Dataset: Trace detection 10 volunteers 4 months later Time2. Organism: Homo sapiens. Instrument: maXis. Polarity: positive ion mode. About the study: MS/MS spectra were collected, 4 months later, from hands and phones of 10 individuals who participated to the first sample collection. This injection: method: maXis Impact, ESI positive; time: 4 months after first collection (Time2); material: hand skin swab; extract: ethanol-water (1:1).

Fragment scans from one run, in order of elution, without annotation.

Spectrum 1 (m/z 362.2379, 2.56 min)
Very strong (> 50 %): m/z 362.242
Medium (5–20 %): m/z 123.039 163.041 183.005 183.078 183.102 242.181 260.099 264.052 277.780 281.007 282.768 291.683 292.080 302.145 317.087 342.071 354.172

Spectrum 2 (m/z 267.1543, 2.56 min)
Very strong (> 50 %): m/z 267.155
Strong (20–50 %): m/z 99.044 161.053 181.056 209.076 223.055 225.035 248.083
Medium (5–20 %): m/z 124.008 127.074 129.099 157.087 183.097 187.099 189.097 203.043 258.142 263.118

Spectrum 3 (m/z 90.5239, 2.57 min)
Very strong (> 50 %): m/z 79.015 88.021
Strong (20–50 %): m/z 80.029 88.998
Medium (5–20 %): m/z 87.004 88.081 88.101 88.122

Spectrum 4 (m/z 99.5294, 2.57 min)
Very strong (> 50 %): m/z 79.015 86.003
Strong (20–50 %): m/z 82.012 88.002 96.013 97.028
Medium (5–20 %): m/z 92.920

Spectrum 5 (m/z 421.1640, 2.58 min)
Very strong (> 50 %): m/z 421.168
Medium (5–20 %): m/z 106.026 130.052 136.081 157.114 164.041 165.068 187.071 209.084 212.094 249.143 280.173 283.086 314.142 363.160 364.164 365.149 419.211

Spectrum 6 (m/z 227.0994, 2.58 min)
Very strong (> 50 %): m/z 227.102
Strong (20–50 %): m/z 205.088
Medium (5–20 %): m/z 97.106 109.103 134.068 137.954 143.957 145.101 161.057 166.079 167.070 177.053 178.052 183.078 203.003 209.078 215.087
Weak (≤ 5 %): m/z 208.084

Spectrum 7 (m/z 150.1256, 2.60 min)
Very strong (> 50 %): m/z 150.126
Medium (5–20 %): m/z 132.000 135.103
Weak (≤ 5 %): m/z 105.067 107.086 107.110 121.101 127.033 128.038 136.095 142.063 146.052

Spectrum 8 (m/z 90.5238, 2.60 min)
Very strong (> 50 %): m/z 79.015 88.022
Strong (20–50 %): m/z 87.999

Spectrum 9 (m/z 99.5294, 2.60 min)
Very strong (> 50 %): m/z 88.023 90.524 91.502 99.530
Medium (5–20 %): m/z 91.517 95.227 95.549

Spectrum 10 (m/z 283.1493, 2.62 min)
Very strong (> 50 %): m/z 115.091 121.071 148.041 183.097 212.089 247.121 251.093 261.108 265.140 281.141
Strong (20–50 %): m/z 99.117 139.050 163.079 185.046 206.023 213.087 237.125 276.128

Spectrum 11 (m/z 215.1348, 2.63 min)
Very strong (> 50 %): m/z 114.090 154.121 172.132 215.137
Strong (20–50 %): m/z 155.110
Medium (5–20 %): m/z 82.070 93.066 97.882 131.117 137.095 176.038 177.957 181.080 184.043 192.064 195.057 196.129 197.119

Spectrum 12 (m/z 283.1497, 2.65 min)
Very strong (> 50 %): m/z 283.150
Strong (20–50 %): m/z 145.104 265.141
Medium (5–20 %): m/z 102.063 119.086 123.041 136.090 145.015 151.096 167.066 204.136 207.101 224.109 225.257 227.059 242.094 251.081 263.238

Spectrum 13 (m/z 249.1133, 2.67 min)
Very strong (> 50 %): m/z 249.115
Medium (5–20 %): m/z 111.080 157.085 167.014 173.090 175.095 185.065 187.062 191.103 204.076 205.088 206.088 213.116 218.063 223.034 227.102 231.121 238.057

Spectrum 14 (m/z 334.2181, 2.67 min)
Very strong (> 50 %): m/z 215.128 334.222
Medium (5–20 %): m/z 89.062 132.099 160.136 163.107 191.207 198.107 201.118 209.111 216.129 246.105 250.080 266.103 279.138 318.151 321.097 332.208

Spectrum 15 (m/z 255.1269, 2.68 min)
Very strong (> 50 %): m/z 195.098
Medium (5–20 %): m/z 93.075 125.027 136.034 158.106 168.091 171.103 172.096 181.010 184.124 196.098 205.109 208.185 209.101 228.059 230.086 231.114 233.756

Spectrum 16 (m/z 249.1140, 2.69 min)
Very strong (> 50 %): m/z 249.116
Medium (5–20 %): m/z 111.078 157.088 189.041 213.109 217.080 227.104 228.069 231.124
Weak (≤ 5 %): m/z 93.069 151.071 161.062 163.112 174.985 175.094 205.087 230.116 232.095

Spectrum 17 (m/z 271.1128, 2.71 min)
Very strong (> 50 %): m/z 99.042 113.097 121.034 164.067 164.113 171.033 175.094 183.073 193.047 213.045 214.134 226.184 227.112 249.118 250.121 255.114 256.195 263.099

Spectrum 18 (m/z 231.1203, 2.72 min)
Very strong (> 50 %): m/z 231.122
Strong (20–50 %): m/z 213.109
Medium (5–20 %): m/z 89.060 102.075 111.076 116.073 153.054 157.087 157.117 175.099 189.075 190.053 195.077 200.048 204.139 208.119 216.792 218.110

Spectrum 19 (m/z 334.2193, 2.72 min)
Very strong (> 50 %): m/z 215.127 334.220
Strong (20–50 %): m/z 216.128
Medium (5–20 %): m/z 85.048 127.042 135.089 151.032 154.127 182.010 193.092 202.012 213.039 247.092 267.150 294.029 305.088 323.176 324.688

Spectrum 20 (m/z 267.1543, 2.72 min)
Very strong (> 50 %): m/z 249.113 267.157
Medium (5–20 %): m/z 79.053 153.052 160.079 173.055 187.101 195.087 209.117 213.112 222.064 222.984 227.113 231.121 231.153 247.127 248.895 250.116

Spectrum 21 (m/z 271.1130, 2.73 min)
Very strong (> 50 %): m/z 271.117
Medium (5–20 %): m/z 121.062 123.045 127.047 155.110 172.049 174.037 182.107 194.086 196.082 212.106 219.096 229.014 241.111 247.030 248.029 249.019 249.116

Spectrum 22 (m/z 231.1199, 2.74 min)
Very strong (> 50 %): m/z 131.075 162.048 205.084 213.108 219.058 223.088 231.117
Strong (20–50 %): m/z 123.076 151.057 153.048 155.095 177.098 179.066 181.043 189.127 201.095 208.068 209.088

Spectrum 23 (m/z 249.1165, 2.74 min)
Very strong (> 50 %): m/z 249.114
Strong (20–50 %): m/z 207.055 213.114 231.121
Medium (5–20 %): m/z 99.044 147.079 149.065 153.090 157.085 159.081 161.063 163.039 203.071 209.117 213.038 214.114 217.086 232.098

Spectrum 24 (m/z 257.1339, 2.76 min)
Very strong (> 50 %): m/z 257.137
Medium (5–20 %): m/z 102.093 103.077 126.107 153.050 154.088 163.072 179.069 197.076 199.084 203.145 219.223 221.190 227.090 236.155 249.122 249.172 250.934

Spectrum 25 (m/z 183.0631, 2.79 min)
Very strong (> 50 %): m/z 123.041 183.062
Strong (20–50 %): m/z 95.048 135.052 144.821 151.071 155.071 157.048 165.093
Medium (5–20 %): m/z 97.965 121.121 125.056 141.049 141.956 143.000 159.976 160.074 172.052

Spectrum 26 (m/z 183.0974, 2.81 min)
Very strong (> 50 %): m/z 183.100
Strong (20–50 %): m/z 123.044
Medium (5–20 %): m/z 95.087 97.966 111.047 116.971 117.036 122.047 124.996 141.956 150.067 155.073 164.118 168.045 169.993 171.048 172.060 180.034

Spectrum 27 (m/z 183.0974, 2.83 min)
Very strong (> 50 %): m/z 183.100
Strong (20–50 %): m/z 141.057 143.955 152.103 160.084
Medium (5–20 %): m/z 97.989 101.064 101.953 125.986 133.057 136.074 140.009 142.061 155.028 160.034 161.012 165.048 165.088

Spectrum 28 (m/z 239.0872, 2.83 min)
Very strong (> 50 %): m/z 239.088
Medium (5–20 %): m/z 99.044 119.086 123.079 125.096 132.087 134.029 165.086 181.080 181.097 183.077 185.017 185.138 192.100 220.105 222.125 230.083 236.155

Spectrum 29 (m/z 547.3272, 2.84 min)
Very strong (> 50 %): m/z 547.335
Strong (20–50 %): m/z 89.060 133.086 177.110 307.108 441.271 545.198
Medium (5–20 %): m/z 116.080 171.087 175.101 180.093 266.178 278.986 281.151 397.273 415.247 485.234 503.304

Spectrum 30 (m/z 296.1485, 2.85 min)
Very strong (> 50 %): m/z 296.149
Medium (5–20 %): m/z 89.059 100.964 102.069 133.081 142.047 152.042 183.091 183.118 194.141 195.048 217.095 235.090 236.090 244.152 266.078 272.982 273.063

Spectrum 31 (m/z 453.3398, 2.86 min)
Very strong (> 50 %): m/z 451.250 453.344
Strong (20–50 %): m/z 97.034 181.051 209.163 227.097 245.042 301.091 308.163 322.253 343.103 409.823 435.332 436.324 451.207
Medium (5–20 %): m/z 137.128 279.139 311.151

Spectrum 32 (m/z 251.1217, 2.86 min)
Very strong (> 50 %): m/z 251.124
Strong (20–50 %): m/z 200.087
Medium (5–20 %): m/z 99.079 117.093 118.087 143.016 160.074 175.075 175.109 194.094 205.147 215.055 225.183 230.086 231.029 232.080 232.141 239.115

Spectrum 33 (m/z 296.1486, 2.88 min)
Very strong (> 50 %): m/z 296.152
Medium (5–20 %): m/z 89.056 107.030 109.024 125.060 151.071 155.096 170.042 176.117 177.108 179.103 180.061 225.090 253.081 261.079 276.160 284.074 293.050

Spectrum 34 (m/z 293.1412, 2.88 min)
Very strong (> 50 %): m/z 293.143
Strong (20–50 %): m/z 114.089 173.116 229.148 275.139 277.091
Medium (5–20 %): m/z 100.070 139.048 140.061 151.103 169.120 177.066 189.042 218.124 241.070 253.133 271.118 277.157

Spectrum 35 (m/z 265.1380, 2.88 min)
Very strong (> 50 %): m/z 265.141
Strong (20–50 %): m/z 249.108
Medium (5–20 %): m/z 129.039 143.114 144.041 171.113 181.077 185.081 188.077 189.979 200.053 202.892 207.097 219.978 220.137 245.098 250.008 251.817

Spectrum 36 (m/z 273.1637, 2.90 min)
Very strong (> 50 %): m/z 273.166
Medium (5–20 %): m/z 139.045 151.044 157.104 176.971 177.107 182.085 209.148 215.078 221.077 231.104 232.122 240.064 241.095 246.239 247.111 255.162 263.096

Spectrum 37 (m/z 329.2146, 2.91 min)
Very strong (> 50 %): m/z 329.218
Strong (20–50 %): m/z 155.100 175.118 181.053 222.108 237.087 238.085 251.174 285.112 287.121 311.124
Medium (5–20 %): m/z 151.076 166.089 186.065 267.062 287.172 293.084 307.140

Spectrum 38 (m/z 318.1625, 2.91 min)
Very strong (> 50 %): m/z 318.166
Medium (5–20 %): m/z 98.976 129.096 139.038 155.090 177.114 215.134 229.052 237.054 253.174 268.061 284.148 297.050 301.156 308.166 309.191 312.859 316.161

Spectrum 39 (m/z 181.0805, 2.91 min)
Very strong (> 50 %): m/z 95.050 107.088 110.039 111.079 113.965 119.082 132.057 137.128 139.997 141.956 153.057 158.013 158.056 159.062 159.966 163.035 163.072 181.082

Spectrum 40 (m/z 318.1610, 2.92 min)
Very strong (> 50 %): m/z 318.164
Medium (5–20 %): m/z 89.058 102.064 156.076 177.116 253.158 264.188 273.106 279.119
Weak (≤ 5 %): m/z 100.072 145.104 149.055 158.996 207.095 251.120 287.061 297.068 306.837

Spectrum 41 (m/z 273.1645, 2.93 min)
Very strong (> 50 %): m/z 273.168
Strong (20–50 %): m/z 227.059
Medium (5–20 %): m/z 86.053 110.974 111.114 141.064 142.025 197.089 199.033 212.057 212.118 223.067 231.102 241.076 254.145 255.181 257.081 271.084

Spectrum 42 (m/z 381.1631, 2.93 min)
Very strong (> 50 %): m/z 109.068 181.052 233.121 265.105 267.153 319.155 345.143 363.148 364.161 379.130 379.176
Strong (20–50 %): m/z 121.062 203.145 208.073 348.161 360.152 366.975 379.208

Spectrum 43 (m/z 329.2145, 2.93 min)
Very strong (> 50 %): m/z 89.057 137.058 151.073 181.047 193.069 221.136 237.089 285.107 311.127 329.216
Strong (20–50 %): m/z 198.057 238.102 270.053 275.163 284.140 293.210 295.182 325.111

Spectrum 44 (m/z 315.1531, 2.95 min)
Very strong (> 50 %): m/z 315.156
Strong (20–50 %): m/z 109.026 133.089 149.058 151.039 296.091 307.678
Medium (5–20 %): m/z 89.060 109.066 124.041 159.061 163.054 182.070 187.058 188.099 190.048 203.063 233.092

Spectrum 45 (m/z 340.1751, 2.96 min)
Very strong (> 50 %): m/z 340.179
Strong (20–50 %): m/z 181.047
Medium (5–20 %): m/z 115.081 117.055 139.988 155.068 160.004 161.068 163.105 167.069 185.019 201.100 266.051 300.218 301.126 323.177 331.150 338.167

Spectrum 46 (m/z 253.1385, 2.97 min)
Very strong (> 50 %): m/z 253.141
Medium (5–20 %): m/z 95.083 123.084 143.092 164.049 165.078 167.030 172.070 175.074 200.073 212.074 221.086 226.808 232.080 234.116 235.129 242.098 247.898

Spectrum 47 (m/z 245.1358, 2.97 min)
Very strong (> 50 %): m/z 245.138
Medium (5–20 %): m/z 107.085 120.081 125.096 137.098 153.093 165.089 171.100 173.958 178.034 181.123 189.115 191.106 205.081 227.127 227.167 228.139 234.086

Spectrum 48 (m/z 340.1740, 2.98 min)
Very strong (> 50 %): m/z 181.049
Strong (20–50 %): m/z 109.026 131.071 133.084 134.096 169.053 173.111 177.112 199.117 254.138 273.117 275.120 281.181 293.131 326.998 328.072 329.681 330.213

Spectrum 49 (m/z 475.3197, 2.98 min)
Very strong (> 50 %): m/z 475.326
Medium (5–20 %): m/z 139.114 145.109 154.998 181.051 217.083 244.111 267.151 297.160 331.154 397.151 444.085 457.318 458.203 459.201 465.247 472.768 473.221

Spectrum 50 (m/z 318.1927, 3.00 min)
Very strong (> 50 %): m/z 133.087
Strong (20–50 %): m/z 89.060 124.081 155.097 177.112 299.154
Medium (5–20 %): m/z 80.053 87.044 91.051 102.065 199.092 199.126 202.080 250.988 254.081 255.062 277.101 293.058

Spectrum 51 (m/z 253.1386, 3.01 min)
Very strong (> 50 %): m/z 253.139
Medium (5–20 %): m/z 81.070 95.085 107.084 123.037 127.078 161.126 162.103 164.123 177.085 189.092 195.049 195.096 204.076 207.102 225.001 234.086 235.138

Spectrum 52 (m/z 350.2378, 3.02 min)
Very strong (> 50 %): m/z 350.241
Strong (20–50 %): m/z 229.143 348.242
Medium (5–20 %): m/z 89.057 111.041 170.056 185.077 186.082 188.097 203.088 203.132 210.112 230.147 276.161 283.720 331.141 332.140 333.163

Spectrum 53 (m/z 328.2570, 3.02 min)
Very strong (> 50 %): m/z 137.058 144.075 188.101 283.119 313.141
Strong (20–50 %): m/z 114.091 133.063 147.084 177.121 181.048 227.175 228.158 291.102 291.190 295.133 310.169 311.234 326.199

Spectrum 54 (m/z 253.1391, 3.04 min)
Very strong (> 50 %): m/z 253.140
Medium (5–20 %): m/z 85.064 107.082 111.085 139.043 142.078 163.072 167.066 209.071 209.163 212.063 222.069 229.106 235.139 237.174 244.052 246.099 247.074

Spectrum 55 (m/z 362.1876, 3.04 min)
Very strong (> 50 %): m/z 137.058 362.191
Strong (20–50 %): m/z 163.074 327.155
Medium (5–20 %): m/z 102.065 133.064 135.080 151.074 166.080 167.070 177.008 189.090 199.123 239.167 252.086 282.099 295.136 343.198

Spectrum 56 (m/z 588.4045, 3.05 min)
Very strong (> 50 %): m/z 588.407
Weak (≤ 5 %): m/z 137.056 171.111 210.085 238.039 279.112 285.133 290.186 302.682 307.119 309.145 391.129 399.677 431.170 530.280 560.766 570.392 581.191

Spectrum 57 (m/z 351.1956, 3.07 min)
Very strong (> 50 %): m/z 89.058 133.085 210.113 310.084
Strong (20–50 %): m/z 97.069 139.049 144.077 166.087 177.114 188.103 197.002 202.037 203.043 221.062 228.050 254.144 276.151 328.103

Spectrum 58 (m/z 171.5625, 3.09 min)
Very strong (> 50 %): m/z 160.053 169.060
Strong (20–50 %): m/z 131.001 155.065
Medium (5–20 %): m/z 94.042 100.992 112.994 115.053 125.097 126.102 130.059 137.046 145.032 149.038 150.009 153.092 160.089 162.052

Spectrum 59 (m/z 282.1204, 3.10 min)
Very strong (> 50 %): m/z 99.043 109.103 172.102 183.100 192.130 227.056 227.129 245.071 245.135 246.143
Strong (20–50 %): m/z 97.106 131.083 190.078 223.089 241.030 252.083 263.168 280.164

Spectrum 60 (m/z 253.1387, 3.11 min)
Very strong (> 50 %): m/z 253.140
Medium (5–20 %): m/z 83.082 121.027 125.058 129.049 133.990 135.112 153.123 174.985 179.138 181.120 189.102 193.091 193.124 220.036 235.103 235.207 243.108

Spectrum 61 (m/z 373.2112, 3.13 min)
Very strong (> 50 %): m/z 89.057 193.157 211.168
Strong (20–50 %): m/z 109.100 119.084 134.101 135.116 166.085 176.151 177.090 188.103 191.141 210.119 212.169 221.122 283.168 373.211
Medium (5–20 %): m/z 99.081

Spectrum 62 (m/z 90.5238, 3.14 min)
Very strong (> 50 %): m/z 79.016 88.021
Strong (20–50 %): m/z 90.526
Medium (5–20 %): m/z 88.249 88.651

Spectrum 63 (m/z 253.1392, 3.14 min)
Very strong (> 50 %): m/z 253.141
Medium (5–20 %): m/z 85.031 113.061 117.023 119.082 123.045 147.079 161.050 169.042 184.021 185.068 193.019 193.053 194.133 197.091 207.092 219.110 235.135

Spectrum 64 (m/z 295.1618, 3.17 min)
Very strong (> 50 %): m/z 295.163
Strong (20–50 %): m/z 139.049 285.186
Medium (5–20 %): m/z 125.054 147.062 151.003 167.075 170.079 185.057 190.111 213.009 222.013 223.058 224.118 225.056 232.129 233.146 235.134

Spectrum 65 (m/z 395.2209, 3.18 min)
Very strong (> 50 %): m/z 89.058 133.085 144.076 166.088 177.112
Strong (20–50 %): m/z 188.101 210.114 211.094 254.142 301.106
Medium (5–20 %): m/z 134.089 225.096 271.153 283.175 333.178 362.071 384.232 393.198

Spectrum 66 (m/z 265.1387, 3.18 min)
Very strong (> 50 %): m/z 265.140
Medium (5–20 %): m/z 83.046 117.088 133.024 149.130 152.076 174.084 188.050 190.061 202.060 203.071 206.089 209.120 217.086 218.116 223.058 231.108 235.098

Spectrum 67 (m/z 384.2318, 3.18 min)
Very strong (> 50 %): m/z 102.066 133.086 142.085 177.117 221.140
Strong (20–50 %): m/z 80.052 89.057 114.096 124.078 137.104 199.120 211.090 243.173 275.041 321.112 353.727 382.192 382.232

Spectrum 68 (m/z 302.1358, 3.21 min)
Very strong (> 50 %): m/z 208.084 217.090 227.058
Strong (20–50 %): m/z 171.101 245.068 263.083
Medium (5–20 %): m/z 97.099 107.088 125.096 153.090 184.169 189.109 191.037 209.047 210.168 233.082 246.071 267.161

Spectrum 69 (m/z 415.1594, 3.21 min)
Very strong (> 50 %): m/z 245.070 415.163
Strong (20–50 %): m/z 89.058 133.085 166.089 177.111 188.102 227.057 413.204
Medium (5–20 %): m/z 144.076 209.048 211.092 225.107 225.140 232.129 246.074 263.078 412.796

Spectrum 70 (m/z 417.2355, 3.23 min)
Very strong (> 50 %): m/z 89.059 133.086 144.074 166.091 188.102 210.115 227.059 245.070 415.162 417.237
Strong (20–50 %): m/z 134.089 173.062 177.108 221.137 227.121 246.068 263.076 263.167

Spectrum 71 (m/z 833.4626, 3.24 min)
Very strong (> 50 %): m/z 833.470
Medium (5–20 %): m/z 207.024 210.122 263.073 334.974 369.129 373.070 380.177 396.991 453.109 454.096 461.134 473.655 490.103 566.208 622.674 819.214 830.566

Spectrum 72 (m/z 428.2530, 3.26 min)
Very strong (> 50 %): m/z 89.059 133.085 221.136
Strong (20–50 %): m/z 124.081 155.098 177.111 199.124
Medium (5–20 %): m/z 87.042 102.065 134.090 153.086 168.106 222.150 224.127 243.152 244.154 309.182 335.113

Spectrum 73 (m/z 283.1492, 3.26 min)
Very strong (> 50 %): m/z 99.075 109.065 120.083 147.122 155.070 162.095 168.076 173.032 173.079 173.100 178.045 181.023 185.081 202.091 223.165 225.138 227.113 239.176

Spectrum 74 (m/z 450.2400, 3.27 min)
Very strong (> 50 %): m/z 450.244
Medium (5–20 %): m/z 89.058 133.086
Weak (≤ 5 %): m/z 144.075 177.112 178.117 199.126 221.137 243.142 263.131 267.120 313.071 357.126 367.174 433.231 439.256 447.730 447.762
